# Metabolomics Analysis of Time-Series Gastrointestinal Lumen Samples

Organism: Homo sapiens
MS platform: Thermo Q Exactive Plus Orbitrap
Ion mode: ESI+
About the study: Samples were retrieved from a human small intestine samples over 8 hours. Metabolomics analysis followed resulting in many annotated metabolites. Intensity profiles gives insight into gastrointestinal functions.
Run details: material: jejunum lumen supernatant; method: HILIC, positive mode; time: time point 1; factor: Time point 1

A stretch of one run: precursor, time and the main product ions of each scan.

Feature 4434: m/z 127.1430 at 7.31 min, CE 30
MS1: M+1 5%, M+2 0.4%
127.1431	100,
68.1297	17,
66.1156	6

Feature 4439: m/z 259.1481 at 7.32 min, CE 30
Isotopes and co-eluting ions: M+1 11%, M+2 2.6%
105.3183	90,
72.6927	100,
66.7490	95

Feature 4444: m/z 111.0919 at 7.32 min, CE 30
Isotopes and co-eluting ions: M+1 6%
111.0919	100,
70.0653	21

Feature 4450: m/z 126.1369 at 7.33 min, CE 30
126.1368	100,
84.1554	2,
80.1315	4,
70.8326	2,
68.1297	10,
67.1235	17,
66.1155	3,
65.1092	4,
51.3672	2,
51.1022	2

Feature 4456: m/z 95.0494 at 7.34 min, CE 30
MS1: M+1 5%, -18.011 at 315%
95.0495	100,
77.1204	6

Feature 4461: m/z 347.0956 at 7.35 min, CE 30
347.0958	100

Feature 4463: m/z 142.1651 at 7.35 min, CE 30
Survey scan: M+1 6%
113.9640	73,
103.0099	47,
96.0527	100,
89.0298	51,
86.0964	98,
60.0625	53

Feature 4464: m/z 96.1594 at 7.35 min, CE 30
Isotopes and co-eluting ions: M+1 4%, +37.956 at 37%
81.0574	100,
79.0544	31,
62.0890	83

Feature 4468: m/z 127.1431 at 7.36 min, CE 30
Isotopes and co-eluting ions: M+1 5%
127.1431	100,
68.1297	17,
66.1156	6

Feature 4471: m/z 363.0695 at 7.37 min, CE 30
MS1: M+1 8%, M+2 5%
363.0696	100,
245.9497	5,
214.4315	4,
106.1974	4,
82.7706	4,
64.4489	4,
51.6282	4

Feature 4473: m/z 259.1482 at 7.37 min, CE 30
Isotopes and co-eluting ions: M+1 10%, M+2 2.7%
188.5636	98,
177.0468	93,
85.6345	85,
74.6497	100,
74.0469	89

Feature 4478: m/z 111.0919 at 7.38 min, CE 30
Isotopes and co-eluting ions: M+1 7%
111.0920	100,
70.0654	22

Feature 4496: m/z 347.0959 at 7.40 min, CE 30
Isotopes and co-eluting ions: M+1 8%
347.0958	100,
271.9241	1,
165.0339	1,
116.8564	1

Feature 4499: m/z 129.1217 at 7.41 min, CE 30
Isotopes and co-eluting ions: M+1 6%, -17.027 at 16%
129.1218	32,
112.0952	100,
100.0951	5,
68.0498	2

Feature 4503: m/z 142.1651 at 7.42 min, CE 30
135.1351	28,
113.9640	48,
96.0524	57,
86.0964	100

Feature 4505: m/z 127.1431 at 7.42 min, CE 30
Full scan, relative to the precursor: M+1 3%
127.1431	100,
68.1297	18,
66.1156	5,
54.0248	1

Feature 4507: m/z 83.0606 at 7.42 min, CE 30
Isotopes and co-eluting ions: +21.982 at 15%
83.0606	100,
56.0499	1

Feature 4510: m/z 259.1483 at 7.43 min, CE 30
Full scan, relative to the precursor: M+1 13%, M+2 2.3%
225.6791	96,
202.5543	100,
175.2770	77,
166.7389	85,
157.3559	78,
117.1013	88,
86.7412	73,
84.1935	73

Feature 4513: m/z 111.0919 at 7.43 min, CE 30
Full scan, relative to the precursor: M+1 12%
111.0919	100,
70.0653	22

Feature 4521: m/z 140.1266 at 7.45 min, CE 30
140.1271	100,
116.9725	7,
112.0957	7,
111.0913	6,
99.1003	8,
50.9893	6

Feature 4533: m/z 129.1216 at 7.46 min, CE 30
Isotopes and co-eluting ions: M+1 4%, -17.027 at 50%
129.1217	31,
112.0952	100,
100.0949	4,
53.8978	3

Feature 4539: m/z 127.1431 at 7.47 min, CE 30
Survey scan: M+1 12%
127.1431	100,
123.5463	1,
89.1698	2,
83.4129	2,
74.3058	2,
68.1297	17,
67.4150	1,
66.1155	6,
52.8151	1,
51.2416	1

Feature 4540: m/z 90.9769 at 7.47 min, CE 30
91.0548	100,
90.3193	51

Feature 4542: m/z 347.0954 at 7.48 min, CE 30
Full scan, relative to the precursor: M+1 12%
347.0959	100

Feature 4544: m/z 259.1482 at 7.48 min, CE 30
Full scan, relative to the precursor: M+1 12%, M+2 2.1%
242.0034	96,
151.6746	97,
100.0236	100,
63.5550	86,
56.3782	93

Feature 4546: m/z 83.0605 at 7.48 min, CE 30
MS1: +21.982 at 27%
83.0606	100,
56.0498	3

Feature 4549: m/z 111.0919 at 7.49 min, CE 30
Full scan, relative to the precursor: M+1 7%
111.0919	100,
70.0653	22

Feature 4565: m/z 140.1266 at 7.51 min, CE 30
140.1272	100,
116.9720	7,
110.0601	7,
99.1002	5,
94.0655	7,
90.8798	5

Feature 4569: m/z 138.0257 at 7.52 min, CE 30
138.0296	12,
138.0234	12,
110.0603	72,
94.0653	100,
92.0496	19

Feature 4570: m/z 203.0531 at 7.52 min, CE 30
203.0532	100,
161.0686	2,
87.7431	2,
54.2326	2,
52.0035	2,
50.8053	2

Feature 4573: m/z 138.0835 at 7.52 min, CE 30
138.0803	18,
110.0603	80,
96.0446	14,
94.0653	100,
92.0497	19

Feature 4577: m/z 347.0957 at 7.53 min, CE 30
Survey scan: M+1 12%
347.0957	100

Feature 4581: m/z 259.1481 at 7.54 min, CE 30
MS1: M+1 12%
201.2114	100,
124.0691	94,
101.8960	92,
85.1179	90

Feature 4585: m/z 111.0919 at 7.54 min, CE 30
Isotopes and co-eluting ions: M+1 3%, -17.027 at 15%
111.0919	100,
70.0653	22

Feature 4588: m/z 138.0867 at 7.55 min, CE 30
138.0887	13,
110.0602	76,
94.0654	100,
92.0495	22

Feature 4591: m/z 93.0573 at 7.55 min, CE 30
72.9730	93,
56.7266	100

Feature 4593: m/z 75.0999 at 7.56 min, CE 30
75.0999	100

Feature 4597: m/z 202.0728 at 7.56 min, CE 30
202.0728	100,
189.1550	2,
128.0671	1,
68.0066	2

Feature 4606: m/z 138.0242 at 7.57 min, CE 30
110.0603	75,
94.0654	100,
92.0498	18

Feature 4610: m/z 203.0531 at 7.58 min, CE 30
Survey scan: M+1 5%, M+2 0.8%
203.0531	100,
203.0077	1

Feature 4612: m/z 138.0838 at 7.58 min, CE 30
110.0603	67,
94.0653	100,
92.0496	17

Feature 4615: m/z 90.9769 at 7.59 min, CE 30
76.9014	80,
59.7779	90,
59.1976	100

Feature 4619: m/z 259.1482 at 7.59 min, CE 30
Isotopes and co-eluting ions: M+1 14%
250.0081	76,
205.8401	81,
201.2087	100,
56.0618	71

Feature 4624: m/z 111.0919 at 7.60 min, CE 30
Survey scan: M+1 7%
111.0919	100,
70.0653	22

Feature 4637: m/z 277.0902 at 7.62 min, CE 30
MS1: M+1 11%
277.0900	100,
277.0209	1

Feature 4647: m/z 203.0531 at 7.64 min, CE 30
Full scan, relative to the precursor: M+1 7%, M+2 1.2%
203.0988	1,
203.0531	100

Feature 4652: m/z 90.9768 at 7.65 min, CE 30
82.9595	100

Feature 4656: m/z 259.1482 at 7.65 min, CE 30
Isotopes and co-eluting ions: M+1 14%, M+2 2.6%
210.9495	100,
198.1241	87,
182.7881	81,
142.9938	92,
126.0347	95,
65.9827	98

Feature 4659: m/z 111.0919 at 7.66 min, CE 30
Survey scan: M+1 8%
111.0919	100,
70.0653	23

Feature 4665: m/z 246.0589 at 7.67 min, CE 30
246.0590	100,
200.4301	4,
197.2509	3,
179.3510	3,
119.8153	2,
102.2961	2

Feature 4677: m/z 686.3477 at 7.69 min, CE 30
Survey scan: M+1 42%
686.3472	84,
642.3211	100,
599.2390	2,
598.3318	6,
545.3052	2,
517.3096	19,
513.2770	5,
446.2732	13,
414.2102	6,
387.1637	3,
343.1718	10,
246.1209	2,
175.7920	1,
165.1319	1,
116.9550	1,
69.0328	1

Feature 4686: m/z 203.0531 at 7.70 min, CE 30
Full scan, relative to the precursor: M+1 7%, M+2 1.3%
203.0531	100,
50.7614	1

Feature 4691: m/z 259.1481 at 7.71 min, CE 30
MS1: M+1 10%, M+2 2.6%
197.6775	100,
197.6583	30,
195.7820	20,
110.5641	20,
75.8436	21,
71.1665	21,
59.7523	20,
56.7611	20

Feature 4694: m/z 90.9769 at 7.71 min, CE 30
76.0540	100,
75.9218	78,
71.9589	99,
69.9673	95,
66.0639	87,
60.0084	79,
58.9969	93,
58.9391	74,
53.0200	74,
52.9859	88,
52.0043	80

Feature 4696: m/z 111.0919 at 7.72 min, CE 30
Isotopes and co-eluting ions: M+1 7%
111.0919	100,
70.0653	22

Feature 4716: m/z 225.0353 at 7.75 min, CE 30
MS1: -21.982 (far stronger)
198.8022	5,
166.1179	6,
135.0032	71,
116.9926	100,
104.9924	10,
62.9820	11,
52.9881	4

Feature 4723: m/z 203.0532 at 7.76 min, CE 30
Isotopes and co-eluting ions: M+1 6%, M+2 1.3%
203.0532	100,
50.7613	1

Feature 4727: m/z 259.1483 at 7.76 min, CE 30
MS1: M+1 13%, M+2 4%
153.7043	82,
148.9446	74,
73.6856	78,
58.5092	82,
57.6695	100

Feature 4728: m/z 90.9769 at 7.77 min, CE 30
68.0018	96,
61.0045	100

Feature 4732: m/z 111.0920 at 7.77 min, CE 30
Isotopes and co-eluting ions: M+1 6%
111.0920	100,
70.0654	21

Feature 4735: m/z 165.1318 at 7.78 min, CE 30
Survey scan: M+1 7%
165.1317	100,
105.1104	4,
103.0392	16,
85.0286	2

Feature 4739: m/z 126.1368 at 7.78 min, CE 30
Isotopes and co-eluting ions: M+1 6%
126.1371	1,
80.1312	100,
62.0985	6

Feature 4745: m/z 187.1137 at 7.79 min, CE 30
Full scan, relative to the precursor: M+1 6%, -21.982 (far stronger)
187.1136	31,
143.0323	2,
125.0213	100,
88.0222	1
